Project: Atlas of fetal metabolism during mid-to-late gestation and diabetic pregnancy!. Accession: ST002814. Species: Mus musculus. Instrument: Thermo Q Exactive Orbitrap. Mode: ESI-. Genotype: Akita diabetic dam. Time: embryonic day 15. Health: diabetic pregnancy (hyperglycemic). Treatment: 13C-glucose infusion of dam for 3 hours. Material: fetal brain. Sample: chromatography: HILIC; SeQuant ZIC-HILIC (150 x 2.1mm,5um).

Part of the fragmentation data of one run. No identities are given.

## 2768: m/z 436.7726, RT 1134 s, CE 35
[72.968,4], [130.937,1], [236.811,1], [236.860,100], [236.899,1], [236.952,1], [254.871,4]

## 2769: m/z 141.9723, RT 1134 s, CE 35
[59.922,28], [60.992,77], [78.999,41], [97.983,100]

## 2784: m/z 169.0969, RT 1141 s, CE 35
[125.096,19], [142.122,11], [169.097,100]

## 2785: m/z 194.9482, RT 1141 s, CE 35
[60.029,2], [70.943,2], [94.979,13], [94.992,100], [95.018,3], [150.946,7]

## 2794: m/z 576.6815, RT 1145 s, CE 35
[51.008,16], [60.992,31], [105.123,19], [123.987,22], [236.861,98], [238.858,100], [376.767,22], [438.396,19], [463.469,19]

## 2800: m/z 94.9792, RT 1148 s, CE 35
[76.969,100], [94.979,59]

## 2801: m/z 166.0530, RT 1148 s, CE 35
[60.992,2], [68.994,22], [79.956,38], [80.964,2], [122.031,1], [122.966,5], [140.977,3], [166.053,100]

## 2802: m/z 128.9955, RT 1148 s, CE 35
[58.992,89], [68.994,73], [85.028,6], [87.945,3], [128.995,100]

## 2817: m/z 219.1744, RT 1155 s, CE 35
[60.992,3], [156.913,1], [219.175,100]

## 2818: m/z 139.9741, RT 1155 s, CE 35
[56.994,10], [60.992,56], [72.968,14], [74.992,5], [78.958,7], [95.984,100]

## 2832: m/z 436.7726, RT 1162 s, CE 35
[60.992,2], [72.968,3], [236.860,100], [236.885,2], [236.959,1], [254.871,4]

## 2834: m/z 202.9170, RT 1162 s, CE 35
[56.994,100], [59.984,12], [68.938,9], [75.912,9], [81.977,10], [103.973,11], [109.120,10], [114.964,18], [120.971,19]

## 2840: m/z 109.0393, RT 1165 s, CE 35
[51.362,72], [53.991,89], [60.718,83], [79.425,89], [98.739,100]

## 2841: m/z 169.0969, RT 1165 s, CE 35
[71.012,7], [88.055,6], [125.096,13], [142.123,11], [147.011,6], [169.097,100]

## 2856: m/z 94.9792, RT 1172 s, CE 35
[58.970,1], [76.969,100], [77.968,1], [94.979,59]

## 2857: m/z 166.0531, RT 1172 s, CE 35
[68.994,18], [79.956,36], [79.977,1], [80.964,3], [122.031,1], [122.965,1], [166.053,100]

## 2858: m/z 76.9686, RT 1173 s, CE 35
[57.792,1], [58.970,1], [59.984,1], [68.258,1], [76.969,100]

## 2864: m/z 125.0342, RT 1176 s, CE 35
[66.069,43], [79.998,42], [103.102,48], [125.035,100]

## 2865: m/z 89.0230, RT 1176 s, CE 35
[57.720,2], [66.670,2], [71.012,3], [77.480,2], [89.023,100]

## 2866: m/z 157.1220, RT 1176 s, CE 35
[57.024,3], [60.992,6], [74.992,59], [75.993,8], [90.970,12], [157.122,100]

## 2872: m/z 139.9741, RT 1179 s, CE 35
[60.992,53], [72.968,21], [78.958,20], [95.984,100]

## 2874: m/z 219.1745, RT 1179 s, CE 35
[60.992,1], [219.174,100]

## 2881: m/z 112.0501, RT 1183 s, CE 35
[58.575,4], [68.994,35], [85.645,5], [96.528,4], [102.685,4], [112.050,100]

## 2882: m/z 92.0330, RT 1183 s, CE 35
[52.995,7], [54.867,8], [68.225,7], [92.033,100]

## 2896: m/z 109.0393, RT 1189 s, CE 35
[54.863,53], [59.535,65], [60.596,74], [75.556,67], [91.037,63], [91.241,100], [98.831,69]

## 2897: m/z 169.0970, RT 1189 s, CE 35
[71.012,10], [91.032,5], [125.096,9], [169.097,100]

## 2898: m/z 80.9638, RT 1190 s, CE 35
[79.915,3], [80.915,6], [80.964,100], [81.044,3]

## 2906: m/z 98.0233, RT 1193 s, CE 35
[51.563,4], [57.841,4], [68.994,5], [69.467,5], [77.199,4], [98.023,100]

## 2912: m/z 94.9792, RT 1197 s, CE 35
[58.970,2], [76.969,100], [94.979,58]

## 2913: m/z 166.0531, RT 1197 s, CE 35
[60.992,1], [68.994,13], [79.956,36], [80.964,3], [122.032,1], [122.966,3], [140.977,2], [166.053,100]
